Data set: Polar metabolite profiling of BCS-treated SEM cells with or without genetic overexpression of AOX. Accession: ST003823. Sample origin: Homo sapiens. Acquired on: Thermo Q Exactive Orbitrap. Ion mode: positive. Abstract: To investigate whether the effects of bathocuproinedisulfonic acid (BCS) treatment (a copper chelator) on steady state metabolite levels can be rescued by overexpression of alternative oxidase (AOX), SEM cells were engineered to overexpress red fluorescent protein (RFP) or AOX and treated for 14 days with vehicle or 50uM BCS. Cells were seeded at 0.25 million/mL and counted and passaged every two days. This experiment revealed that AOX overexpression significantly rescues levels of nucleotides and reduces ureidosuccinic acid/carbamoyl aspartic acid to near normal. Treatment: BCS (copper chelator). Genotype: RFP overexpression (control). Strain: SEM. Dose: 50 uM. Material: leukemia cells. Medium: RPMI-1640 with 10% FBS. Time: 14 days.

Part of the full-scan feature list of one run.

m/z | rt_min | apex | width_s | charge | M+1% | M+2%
161.107 | 7.47 | 4.6e4 | 10 | - | - | -
352.032 | 7.47 | 4.2e4 | 7 | - | - | -
177.148 | 7.47 | 4.1e4 | 48 | - | - | -
227.127 | 7.47 | 4.0e4 | 19 | - | - | -
122.096 | 7.50 | 4.4e5 | 274 | - | - | -
172.152 | 7.50 | 1.3e5 | 743 | - | - | -
307.112 | 7.50 | 1.0e5 | 21 | - | - | -
79.021 | 7.50 | 5.6e4 | 138 | - | - | -
198.185 | 7.50 | 5.2e4 | 24 | - | - | -
197.044 | 7.50 | 5.1e4 | 12 | - | - | -
400.252 | 7.50 | 5.1e4 | 36 | - | - | -
301.051 | 7.50 | 4.4e4 | 9 | - | - | -
326.252 | 7.50 | 4.0e4 | 29 | - | - | -
285.057 | 7.52 | 3.7e5 | 20 | 1 | 11 | -
440.102 | 7.52 | 1.7e5 | 21 | - | - | -
456.161 | 7.52 | 7.4e4 | 8 | - | - | -
230.174 | 7.52 | 4.3e4 | 54 | - | - | -
281.139 | 7.52 | 3.5e4 | 39 | - | - | -
202.180 | 7.55 | 1.1e5 | 204 | - | - | -
301.030 | 7.55 | 6.9e4 | 17 | - | - | -
198.076 | 7.55 | 6.2e4 | 18 | - | - | -
265.079 | 7.55 | 6.0e4 | 22 | - | - | -
279.070 | 7.55 | 5.0e4 | 17 | - | - | -
453.171 | 7.55 | 4.8e4 | 8 | - | - | -
137.096 | 7.55 | 4.4e4 | 51 | - | - | -
168.138 | 7.55 | 4.0e4 | 12 | - | - | -
253.154 | 7.55 | 3.7e4 | 11 | - | - | -
134.117 | 7.55 | 3.7e4 | 41 | - | - | -
147.044 | 7.57 | 4.4e5 | 12 | - | - | -
119.049 | 7.57 | 4.3e5 | 12 | - | - | -
444.148 | 7.57 | 3.9e5 | 12 | 1 | 22 | -
189.123 | 7.57 | 2.3e5 | 14 | - | - | -
192.101 | 7.57 | 1.4e5 | 11 | - | - | -
118.065 | 7.57 | 1.1e5 | 12 | - | - | -
155.070 | 7.57 | 1.0e5 | 20 | - | - | -
236.997 | 7.57 | 7.6e4 | 54 | - | - | -
129.064 | 7.57 | 7.3e4 | 12 | - | - | -
233.134 | 7.57 | 6.2e4 | 11 | - | - | -
145.086 | 7.57 | 5.8e4 | 9 | - | - | -
174.076 | 7.57 | 4.9e4 | 11 | - | - | -
121.064 | 7.57 | 4.0e4 | 8 | - | - | -
95.049 | 7.57 | 3.9e4 | 6 | - | - | -
343.293 | 7.57 | 3.9e4 | 21 | - | - | -
77.038 | 7.57 | 3.6e4 | 11 | - | - | -
173.081 | 7.60 | 4.9e5 | 12 | - | - | -
144.096 | 7.60 | 3.3e5 | 12 | - | - | -
389.117 | 7.60 | 2.2e5 | 11 | - | - | -
129.091 | 7.60 | 1.4e5 | 12 | - | - | -
123.040 | 7.60 | 1.2e5 | 45 | - | - | -
182.089 | 7.60 | 1.0e5 | 11 | - | - | -
208.102 | 7.60 | 9.0e4 | 15 | - | - | -
160.096 | 7.60 | 8.9e4 | 38 | - | - | -
183.078 | 7.60 | 7.8e4 | 18 | - | - | -
182.087 | 7.60 | 7.7e4 | 9 | - | - | -
98.077 | 7.60 | 7.5e4 | 12 | - | - | -
114.072 | 7.60 | 6.8e4 | 12 | - | - | -
190.101 | 7.60 | 5.7e4 | 11 | - | - | -
208.169 | 7.60 | 4.8e4 | 47 | - | - | -
366.137 | 7.60 | 4.6e4 | 15 | - | - | -
207.159 | 7.60 | 4.1e4 | 53 | - | - | -
186.112 | 7.60 | 3.7e4 | 36 | - | - | -
399.143 | 7.62 | 3.8e5 | 14 | - | - | -
191.111 | 7.62 | 1.0e5 | 12 | - | - | -
383.149 | 7.62 | 9.9e4 | 12 | - | - | -
91.054 | 7.62 | 9.6e4 | 14 | - | - | -
137.059 | 7.62 | 5.3e4 | 20 | - | - | -
333.167 | 7.62 | 5.2e4 | 9 | - | - | -
373.121 | 7.62 | 5.0e4 | 8 | - | - | -
189.086 | 7.62 | 4.5e4 | 14 | - | - | -
256.092 | 7.65 | 2.0e5 | 15 | - | - | -
410.008 | 7.65 | 1.2e5 | 12 | - | - | -
164.066 | 7.65 | 9.3e4 | 47 | - | - | -
415.007 | 7.65 | 8.6e4 | 11 | - | - | -
430.238 | 7.65 | 4.9e4 | 11 | - | - | -
143.081 | 7.65 | 4.5e4 | 24 | - | - | -
200.058 | 7.65 | 4.2e4 | 9 | - | - | -
219.097 | 7.65 | 4.2e4 | 12 | - | - | -
295.056 | 7.65 | 3.8e4 | 32 | - | - | -
125.107 | 7.65 | 3.5e4 | 15 | - | - | -
786.156 | 7.67 | 1.9e5 | 11 | 1 | 31 | -
130.122 | 7.67 | 1.4e5 | 24 | - | - | -
146.081 | 7.67 | 1.2e5 | 14 | - | - | -
575.126 | 7.67 | 8.9e4 | 9 | - | - | -
139.119 | 7.67 | 5.1e4 | 39 | - | - | -
179.063 | 7.67 | 4.2e4 | 38 | - | - | -
354.335 | 7.67 | 3.4e4 | 38 | - | - | -
128.070 | 7.70 | 4.4e5 | 14 | - | - | -
229.154 | 7.70 | 1.3e5 | 15 | - | - | -
170.081 | 7.70 | 7.3e4 | 18 | - | - | -
201.050 | 7.70 | 5.5e4 | 14 | - | - | -
315.121 | 7.70 | 3.5e4 | 36 | - | - | -
95.060 | 7.70 | 3.4e4 | 36 | - | - | -
177.159 | 7.72 | 1.6e5 | 41 | - | - | -
257.026 | 7.72 | 1.2e5 | 17 | - | - | -
354.983 | 7.72 | 3.6e4 | 17 | - | - | -
188.091 | 7.75 | 7.8e4 | 27 | - | - | -
156.138 | 7.75 | 3.8e4 | 27 | - | - | -
139.018 | 7.78 | 4.9e4 | 47 | - | - | -
359.011 | 7.80 | 5.2e4 | 35 | - | - | -
247.057 | 7.83 | 4.0e4 | 6 | - | - | -
252.107 | 7.85 | 1.3e5 | 51 | - | - | -
224.058 | 7.85 | 6.2e4 | 14 | - | - | -
236.013 | 7.85 | 4.7e4 | 27 | - | - | -
155.114 | 7.85 | 4.5e4 | 14 | - | - | -
143.154 | 7.85 | 3.9e4 | 38 | - | - | -
97.991 | 7.85 | 3.5e4 | 29 | - | - | -
254.123 | 7.88 | 5.5e4 | 9 | - | - | -
230.113 | 7.88 | 3.8e4 | 8 | - | - | -
102.091 | 7.88 | 3.5e4 | 26 | - | - | -
170.128 | 7.90 | 2.7e5 | 27 | - | - | -
274.103 | 7.90 | 1.1e5 | 11 | - | - | -
261.120 | 7.90 | 5.7e4 | 30 | - | - | -
174.076 | 7.90 | 4.5e4 | 6 | - | - | -
163.109 | 7.90 | 3.5e4 | 9 | - | - | -
597.969 | 7.93 | 5.7e4 | 11 | - | - | -
275.087 | 7.93 | 3.9e4 | 17 | - | - | -
161.092 | 7.93 | 3.8e4 | 15 | - | - | -
277.088 | 7.95 | 4.1e5 | 14 | 1 | 10 | -
160.133 | 7.95 | 3.2e5 | 18 | 1 | 10 | -
144.102 | 7.95 | 1.5e5 | 15 | - | - | -
304.050 | 7.95 | 6.0e4 | 44 | - | - | -
156.987 | 7.95 | 4.2e4 | 35 | - | - | -
293.062 | 7.98 | 4.1e4 | 11 | - | - | -
201.123 | 7.98 | 3.5e4 | 9 | - | - | -
192.086 | 8.00 | 1.3e5 | 11 | - | - | -
297.092 | 8.00 | 9.7e4 | 17 | - | - | -
202.082 | 8.00 | 7.4e4 | 9 | - | - | -
173.092 | 8.03 | 3.9e5 | 14 | - | - | -
275.073 | 8.03 | 8.4e4 | 36 | - | - | -
229.042 | 8.03 | 6.2e4 | 33 | - | - | -
255.008 | 8.06 | 9.9e4 | 54 | - | - | -
221.112 | 8.06 | 9.1e4 | 9 | - | - | -
367.091 | 8.08 | 1.6e5 | 33 | - | - | -
161.164 | 8.08 | 1.6e5 | 71 | - | - | -
156.102 | 8.08 | 1.3e5 | 15 | - | - | -
249.107 | 8.08 | 9.0e4 | 11 | - | - | -
173.164 | 8.08 | 4.5e4 | 17 | - | - | -
205.190 | 8.11 | 2.8e5 | 103 | - | - | -
178.122 | 8.11 | 1.7e5 | 24 | - | - | -
124.087 | 8.11 | 1.6e5 | 98 | - | - | -
244.128 | 8.11 | 1.2e5 | 14 | - | - | -
382.076 | 8.11 | 1.2e5 | 8 | - | - | -
147.022 | 8.11 | 9.1e4 | 20 | - | - | -
118.122 | 8.11 | 7.3e4 | 96 | - | - | -
432.053 | 8.11 | 5.7e4 | 18 | - | - | -
260.075 | 8.11 | 5.6e4 | 12 | - | - | -
159.076 | 8.11 | 3.9e4 | 15 | - | - | -
336.022 | 8.13 | 2.7e5 | 44 | - | - | -
151.029 | 8.13 | 2.3e5 | 18 | - | - | -
185.055 | 8.13 | 2.3e5 | 23 | - | - | -
209.003 | 8.13 | 9.4e4 | 12 | - | - | -
311.107 | 8.13 | 8.3e4 | 23 | - | - | -
167.045 | 8.13 | 8.2e4 | 21 | - | - | -
284.196 | 8.13 | 7.5e4 | 50 | - | - | -
112.075 | 8.13 | 6.1e4 | 21 | - | - | -
380.146 | 8.13 | 5.2e4 | 8 | - | - | -
274.091 | 8.13 | 4.3e4 | 8 | - | - | -
149.026 | 8.16 | 4.7e5 | 9 | - | - | -
171.063 | 8.16 | 1.9e5 | 9 | - | - | -
174.062 | 8.16 | 1.8e5 | 11 | - | - | -
359.037 | 8.16 | 1.7e5 | 9 | - | - | -
329.071 | 8.16 | 1.2e5 | 17 | - | - | -
404.058 | 8.16 | 8.7e4 | 9 | - | - | -
74.023 | 8.16 | 8.0e4 | 9 | - | - | -
167.052 | 8.16 | 5.3e4 | 8 | - | - | -
137.034 | 8.16 | 5.2e4 | 6 | - | - | -
237.195 | 8.16 | 4.4e4 | 29 | - | - | -
154.043 | 8.18 | 4.1e5 | 11 | - | - | -
148.096 | 8.18 | 2.3e5 | 33 | - | - | -
194.117 | 8.18 | 2.2e5 | 201 | - | - | -
362.084 | 8.18 | 1.2e5 | 9 | - | - | -
295.112 | 8.18 | 1.1e5 | 24 | - | - | -
213.015 | 8.18 | 1.1e5 | 9 | - | - | -
347.016 | 8.18 | 7.8e4 | 6 | - | - | -
212.105 | 8.18 | 6.0e4 | 15 | - | - | -
162.997 | 8.18 | 4.4e4 | 35 | - | - | -
115.075 | 8.18 | 3.8e4 | 30 | - | - | -
385.126 | 8.21 | 4.5e5 | 11 | 1 | 14 | -
247.128 | 8.21 | 4.1e5 | 12 | - | - | -
158.154 | 8.21 | 3.6e5 | 60 | - | - | -
246.000 | 8.21 | 3.1e5 | 55 | - | - | -
247.078 | 8.21 | 2.2e5 | 12 | - | - | -
203.102 | 8.21 | 2.2e5 | 13 | - | - | -
331.042 | 8.21 | 2.0e5 | 8 | - | - | -
270.147 | 8.21 | 1.7e5 | 26 | - | - | -
390.112 | 8.21 | 1.7e5 | 15 | - | - | -
326.087 | 8.21 | 1.3e5 | 7 | - | - | -
214.070 | 8.21 | 1.2e5 | 10 | - | - | -
469.274 | 8.21 | 1.1e5 | 29 | - | - | -
376.063 | 8.21 | 1.0e5 | 6 | - | - | -
224.112 | 8.21 | 9.2e4 | 9 | - | - | -
169.085 | 8.21 | 6.1e4 | 213 | - | - | -
200.016 | 8.21 | 6.0e4 | 33 | - | - | -
788.607 | 8.21 | 5.3e4 | 14 | - | - | -
210.112 | 8.21 | 4.1e4 | 14 | - | - | -
303.048 | 8.23 | 2.1e5 | 9 | - | - | -
228.097 | 8.23 | 9.1e4 | 16 | - | - | -
123.099 | 8.23 | 5.5e4 | 101 | - | - | -
158.165 | 8.23 | 5.1e4 | 101 | - | - | -
79.228 | 8.26 | 1.0e5 | 12 | - | - | -
